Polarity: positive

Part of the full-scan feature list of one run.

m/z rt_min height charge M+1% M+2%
182.190 4.33 1.4e5 - - -
179.005 4.36 6.0e5 - - -
204.139 4.36 5.2e5 - - -
204.360 4.36 2.8e5 - - -
102.067 4.42 4.0e5 - - -
100.112 4.42 3.4e5 - - -
118.077 4.44 5.8e5 - - -
127.123 4.44 1.8e5 - - -
118.120 4.49 5.3e5 - - -
438.280 4.57 4.5e5 - - -
257.147 4.59 5.8e5 - - -
469.323 4.59 3.1e5 - - -
118.053 4.64 7.4e5 - - -
118.105 4.64 6.7e5 - - -
118.069 4.64 5.0e5 - - -
329.173 4.64 3.8e5 - - -
237.170 4.67 6.5e5 - - -
124.087 4.69 4.1e5 - - -
236.162 4.75 6.9e5 - - -
218.138 4.75 5.3e5 - - -
118.109 4.75 4.5e5 - - -
164.056 4.75 3.1e5 - - -
118.102 4.80 7.1e5 - - -
118.066 4.80 4.4e5 - - -
119.094 4.83 3.4e5 - - -
176.139 4.85 6.2e5 - - -
318.191 4.88 3.0e5 - - -
262.128 4.91 6.3e5 - - -
392.148 4.91 3.2e5 - - -
255.134 4.93 4.8e5 - - -
138.049 4.93 4.2e5 - - -
159.092 4.96 1.9e5 - - -
258.108 4.96 1.3e5 - - -
158.117 4.96 1.3e5 - - -
141.066 4.99 3.3e5 - - -
166.086 4.99 3.3e5 - - -
146.060 4.99 3.0e5 - - -
174.112 4.99 1.2e5 - - -
316.175 5.02 4.3e5 - - -
247.166 5.02 3.0e5 - - -
275.160 5.02 2.0e5 - - -
134.117 5.02 1.3e5 - - -
301.281 5.02 1.2e5 - - -
137.924 5.02 1.1e5 - - -
157.097 5.05 6.7e5 1 11 -
138.061 5.05 6.3e5 - - -
211.069 5.05 6.0e5 1 13 -
171.076 5.05 5.8e5 - - -
114.092 5.05 5.7e5 - - -
138.049 5.05 4.9e5 - - -
138.059 5.05 4.7e5 - - -
131.047 5.05 4.3e5 - - -
129.066 5.05 4.1e5 - - -
129.077 5.05 3.8e5 - - -
229.154 5.05 3.1e5 - - -
154.086 5.05 2.9e5 - - -
241.154 5.05 2.5e5 - - -
234.145 5.05 2.2e5 - - -
93.057 5.05 2.2e5 - - -
123.117 5.05 1.9e5 - - -
84.045 5.05 1.9e5 - - -
184.060 5.05 1.9e5 - - -
274.164 5.05 1.5e5 - - -
310.176 5.05 1.5e5 - - -
138.186 5.05 1.3e5 - - -
236.149 5.05 1.2e5 - - -
138.030 5.05 8.3e4 - - -
199.180 5.08 5.7e5 - - -
112.087 5.08 3.8e5 - - -
213.123 5.08 3.1e5 - - -
187.108 5.08 2.9e5 - - -
240.095 5.08 2.3e5 - - -
295.128 5.08 1.9e5 - - -
129.102 5.08 1.3e5 - - -
190.107 5.08 1.1e5 - - -
139.018 5.08 1.1e5 - - -
99.056 5.08 9.5e4 - - -
212.149 5.08 8.2e4 - - -
139.988 5.08 7.7e4 - - -
112.076 5.08 7.0e4 - - -
106.087 5.08 5.5e4 - - -
130.159 5.11 7.6e5 - - -
138.049 5.11 5.2e5 - - -
171.149 5.11 3.8e5 - - -
263.171 5.11 1.0e5 - - -
160.133 5.11 6.9e4 - - -
260.149 5.11 5.8e4 - - -
160.037 5.11 5.5e4 - - -
105.074 5.15 3.8e5 - - -
210.076 5.15 1.7e5 - - -
120.045 5.15 1.5e5 - - -
158.129 5.15 9.0e4 - - -
229.118 5.15 7.1e4 - - -
178.986 5.15 5.8e4 - - -
232.118 5.15 5.0e4 - - -
120.056 5.15 4.3e4 - - -
162.112 5.18 4.4e5 1 9 -
278.612 5.18 2.5e5 2 38 -
202.084 5.18 2.4e5 - - -
174.076 5.18 1.8e5 - - -
461.198 5.18 1.5e5 - - -
205.118 5.18 1.5e5 - - -
164.092 5.18 8.9e4 - - -
102.067 5.18 7.9e4 - - -
183.077 5.18 7.7e4 - - -
113.048 5.18 7.6e4 - - -
200.103 5.18 7.1e4 - - -
182.081 5.18 5.7e4 - - -
252.243 5.18 5.6e4 - - -
181.014 5.18 4.8e4 - - -
110.060 5.18 4.8e4 - - -
72.081 5.21 7.4e5 - - -
188.128 5.21 3.0e5 - - -
360.201 5.21 2.3e5 1 28 -
154.044 5.21 1.9e5 - - -
219.111 5.21 1.7e5 - - -
88.051 5.21 1.6e5 - - -
172.097 5.21 1.3e5 - - -
120.066 5.21 1.2e5 - - -
227.139 5.21 1.2e5 - - -
166.107 5.21 1.1e5 - - -
455.180 5.21 1.1e5 - - -
270.133 5.21 1.0e5 - - -
172.116 5.21 1.0e5 - - -
321.176 5.21 8.8e4 - - -
266.075 5.21 8.3e4 - - -
87.056 5.21 7.7e4 - - -
177.131 5.21 7.3e4 - - -
89.080 5.21 6.9e4 - - -
105.068 5.21 5.9e4 - - -
102.055 5.21 5.3e4 - - -
198.149 5.21 3.8e4 - - -
556.218 5.24 6.4e5 1 28 8
150.077 5.24 2.4e5 - - -
127.061 5.24 2.3e5 - - -
184.072 5.24 2.3e5 - - -
141.113 5.24 1.6e5 - - -
226.107 5.24 1.2e5 - - -
104.067 5.24 1.1e5 - - -
314.159 5.24 1.0e5 - - -
364.117 5.24 9.7e4 - - -
158.081 5.24 9.0e4 - - -
347.192 5.24 8.8e4 - - -
154.123 5.24 6.9e4 - - -
551.183 5.24 5.8e4 - - -
272.149 5.24 4.2e4 - - -
217.154 5.27 3.5e5 - - -
89.035 5.27 2.7e5 - - -
117.066 5.27 1.5e5 - - -
230.113 5.27 1.4e5 - - -
808.582 5.27 1.4e5 - - -
269.222 5.27 8.8e4 - - -
145.097 5.27 7.0e4 - - -
74.061 5.27 5.7e4 - - -
192.138 5.27 5.3e4 - - -
139.050 5.30 4.4e5 - - -
111.056 5.30 4.3e5 - - -
198.124 5.30 3.0e5 - - -
196.097 5.30 1.4e5 - - -
182.190 5.30 1.1e5 - - -
270.144 5.30 9.8e4 - - -
154.134 5.30 6.2e4 - - -
256.094 5.30 4.3e4 - - -
160.060 5.33 3.5e5 - - -
244.111 5.33 1.4e5 - - -
788.608 5.33 1.2e5 - - -
168.065 5.33 8.9e4 - - -
84.285 5.33 8.3e4 - - -
106.075 5.33 7.4e4 - - -
732.552 5.33 7.3e4 - - -
400.244 5.33 6.6e4 - - -
197.128 5.33 5.8e4 - - -
239.149 5.33 5.6e4 - - -
169.086 5.33 5.2e4 - - -
331.186 5.33 5.2e4 - - -
172.153 5.33 4.3e4 - - -
166.072 5.36 3.4e5 - - -
134.081 5.36 3.1e5 - - -
118.190 5.36 1.7e5 - - -
118.093 5.36 1.4e5 - - -
231.097 5.36 1.2e5 - - -
188.103 5.36 1.2e5 - - -
158.058 5.36 8.5e4 - - -
152.056 5.36 7.7e4 - - -
136.112 5.36 7.6e4 - - -
199.108 5.36 6.8e4 - - -
123.085 5.36 5.6e4 - - -
96.056 5.36 4.3e4 - - -
84.396 5.36 4.1e4 - - -
159.113 5.40 5.2e5 - - -
96.081 5.40 2.4e5 - - -
234.077 5.40 8.1e4 - - -
215.139 5.40 7.5e4 - - -
200.122 5.40 5.4e4 - - -
251.069 5.40 5.4e4 - - -
147.160 5.40 5.1e4 - - -
213.094 5.40 4.5e4 - - -
179.106 5.40 3.9e4 - - -
118.091 5.43 7.0e5 - - -
118.090 5.43 4.7e5 - - -
810.599 5.43 4.1e5 1 41 22
761.586 5.43 3.7e5 - - -
214.091 5.43 2.7e5 - - -
118.097 5.43 9.2e4 - - -
80.050 5.43 8.9e4 - - -
140.107 5.43 8.9e4 - - -
133.134 5.43 6.7e4 - - -
131.156 5.43 5.9e4 - - -
126.103 5.43 5.0e4 - - -
786.599 5.46 5.4e5 1 51 -
120.091 5.46 4.9e5 - - -
117.074 5.46 4.3e5 - - -
118.092 5.46 3.5e5 - - -
807.572 5.46 1.9e5 - - -
834.599 5.46 1.9e5 - - -
117.983 5.46 1.7e5 - - -
174.149 5.46 1.7e5 - - -
118.073 5.46 1.1e5 - - -
230.102 5.46 1.1e5 - - -
176.092 5.46 1.1e5 - - -
73.078 5.46 1.0e5 - - -
198.209 5.46 1.0e5 - - -
194.084 5.46 9.4e4 - - -
178.159 5.46 9.2e4 - - -
147.151 5.46 6.5e4 - - -
246.133 5.46 4.1e4 - - -
278.123 5.49 4.4e5 - - -
164.074 5.49 4.0e5 - - -
70.066 5.49 3.8e5 - - -
131.090 5.49 3.1e5 - - -
147.047 5.49 2.9e5 - - -
96.081 5.49 2.9e5 - - -
175.071 5.49 2.2e5 - - -
158.045 5.49 1.1e5 - - -
302.152 5.49 1.1e5 - - -
130.164 5.49 1.0e5 - - -
260.112 5.49 9.5e4 - - -
118.052 5.49 7.9e4 - - -
117.103 5.49 6.7e4 - - -
406.207 5.49 6.4e4 - - -
142.123 5.49 6.4e4 - - -
216.098 5.49 5.8e4 - - -
166.072 5.53 5.2e5 - - -
116.066 5.53 3.1e5 - - -
192.123 5.53 2.1e5 - - -
218.102 5.53 1.4e5 - - -
478.185 5.53 1.4e5 - - -
279.152 5.53 1.2e5 - - -
130.154 5.53 1.1e5 - - -
304.102 5.53 1.0e5 - - -
275.123 5.53 8.4e4 - - -
224.128 5.53 4.2e4 - - -
170.117 5.56 1.0e5 - - -
204.087 5.56 8.0e4 - - -
734.567 5.56 7.9e4 - - -
217.107 5.56 7.5e4 - - -
122.071 5.59 2.2e5 - - -
431.159 5.59 1.3e5 - - -
156.991 5.59 6.3e4 - - -
380.128 5.59 5.9e4 - - -
119.083 5.62 3.4e5 - - -
116.053 5.62 7.5e4 - - -
203.139 5.65 7.1e5 1 11 -
210.043 5.65 4.5e5 - - -
327.158 5.65 3.2e5 - - -
368.094 5.65 3.1e5 - - -
177.087 5.65 2.8e5 - - -
116.171 5.65 2.4e5 - - -
116.056 5.65 1.8e5 - - -
308.133 5.65 1.3e5 - - -
224.113 5.65 1.2e5 - - -
126.022 5.68 1.5e5 - - -
284.124 5.68 9.1e4 - - -
292.150 5.68 7.9e4 - - -
325.106 5.68 6.9e4 - - -
143.118 5.68 5.3e4 - - -
271.128 5.68 5.2e4 - - -
106.087 5.68 4.8e4 - - -
157.097 5.71 6.8e5 1 10 -
116.076 5.71 4.0e5 - - -
152.071 5.71 3.4e5 - - -
231.134 5.71 2.3e5 - - -
210.089 5.71 9.0e4 - - -
153.066 5.71 8.7e4 - - -
152.047 5.75 7.1e5 - - -
284.099 5.75 6.0e5 - - -
147.076 5.75 2.7e5 - - -
302.160 5.75 2.6e5 - - -
231.170 5.75 2.6e5 - - -
217.118 5.75 2.5e5 - - -
116.079 5.75 1.9e5 - - -
116.060 5.75 1.5e5 - - -
144.138 5.75 1.1e5 - - -
214.099 5.75 7.5e4 - - -
169.097 5.75 5.2e4 - - -
211.046 5.75 4.7e4 - - -
116.078 5.78 2.7e5 - - -
115.970 5.78 2.3e5 - - -
116.063 5.78 1.6e5 - - -
215.175 5.78 1.5e5 - - -
116.057 5.78 1.5e5 - - -
151.096 5.78 1.4e5 - - -
86.061 5.78 1.2e5 - - -
247.129 5.78 1.1e5 - - -
128.071 5.78 1.0e5 - - -
116.037 5.78 1.0e5 - - -
229.191 5.78 1.0e5 - - -
158.154 5.78 8.8e4 - - -
116.089 5.78 8.0e4 - - -
239.148 5.78 7.4e4 - - -
190.107 5.78 6.7e4 - - -
379.128 5.78 5.1e4 - - -
152.057 5.81 4.8e5 - - -
95.024 5.84 1.8e5 - - -
229.154 5.87 4.6e5 - - -
404.148 5.87 3.4e5 - - -
276.126 5.87 3.2e5 - - -
193.002 5.90 2.4e5 - - -
161.092 5.90 1.4e5 - - -
85.025 5.90 9.4e4 - - -
119.049 5.92 7.7e5 - - -
422.158 5.92 7.6e5 1 26 -
291.163 5.92 6.4e5 - - -
147.044 5.92 6.0e5 - - -
118.065 5.92 3.0e5 - - -
162.125 5.95 6.5e5 - - -
162.167 5.95 6.4e5 - - -
344.134 5.95 5.5e5 - - -
161.130 5.95 3.4e5 - - -
172.133 5.95 2.6e5 - - -
82.053 5.98 4.6e5 - - -
137.079 5.98 2.9e5 - - -
308.091 5.98 2.6e5 - - -
85.028 5.98 2.1e5 - - -
133.061 6.00 3.9e5 - - -
85.026 6.00 2.5e5 - - -
84.081 6.00 1.7e5 - - -
201.123 6.03 5.9e5 - - -
160.140 6.03 4.8e5 - - -
160.108 6.03 3.6e5 - - -
207.017 6.03 2.7e5 - - -
144.065 6.06 5.1e5 - - -
195.123 6.06 4.3e5 - - -
323.217 6.11 4.0e5 - - -
138.091 6.14 2.8e5 - - -
146.092 6.14 2.1e5 - - -
85.026 6.14 1.5e5 - - -
371.113 6.16 3.4e5 - - -
588.110 6.16 3.2e5 - - -
162.143 6.16 3.0e5 - - -
193.002 6.16 2.3e5 - - -
203.139 6.19 5.3e5 - - -
128.143 6.19 5.1e5 - - -
206.102 6.19 5.0e5 - - -
207.095 6.19 3.9e5 - - -
162.170 6.19 3.3e5 - - -
198.089 6.21 7.6e5 - - -
74.097 6.21 4.1e5 - - -
185.165 6.21 1.9e5 - - -
153.040 6.21 1.7e5 - - -
332.170 6.25 5.5e5 - - -
223.090 6.25 2.7e5 - - -
596.216 6.25 2.7e5 - - -
373.117 6.25 2.4e5 - - -
273.090 6.25 2.3e5 - - -
285.083 6.25 2.0e5 - - -
88.051 6.25 1.8e5 - - -
350.101 6.28 7.1e5 1 24 -
141.102 6.28 4.5e5 - - -
146.159 6.28 3.3e5 - - -
105.074 6.28 3.1e5 - - -
189.123 6.28 3.1e5 - - -
229.227 6.28 2.6e5 - - -
160.097 6.28 2.4e5 - - -
218.102 6.28 2.3e5 - - -
202.180 6.28 2.0e5 - - -
203.102 6.28 1.9e5 - - -
782.568 6.28 1.5e5 - - -
165.113 6.28 1.5e5 - - -
147.022 6.28 1.4e5 - - -
118.080 6.28 1.2e5 - - -
158.118 6.31 4.1e5 - - -
228.098 6.31 1.6e5 - - -
261.144 6.31 1.0e5 - - -
246.089 6.34 2.5e5 - - -
86.097 6.34 2.4e5 - - -
787.602 6.34 9.9e4 - - -
157.170 6.34 8.7e4 - - -
133.105 6.34 8.3e4 - - -
131.082 6.37 3.3e5 - - -
332.145 6.37 2.9e5 - - -
147.151 6.37 2.7e5 - - -
118.093 6.37 1.9e5 - - -
146.162 6.37 1.9e5 - - -
132.077 6.37 1.7e5 - - -
72.081 6.37 9.8e4 - - -
354.127 6.37 9.6e4 - - -
146.980 6.37 8.9e4 - - -
118.095 6.37 7.9e4 - - -
123.092 6.37 7.3e4 - - -
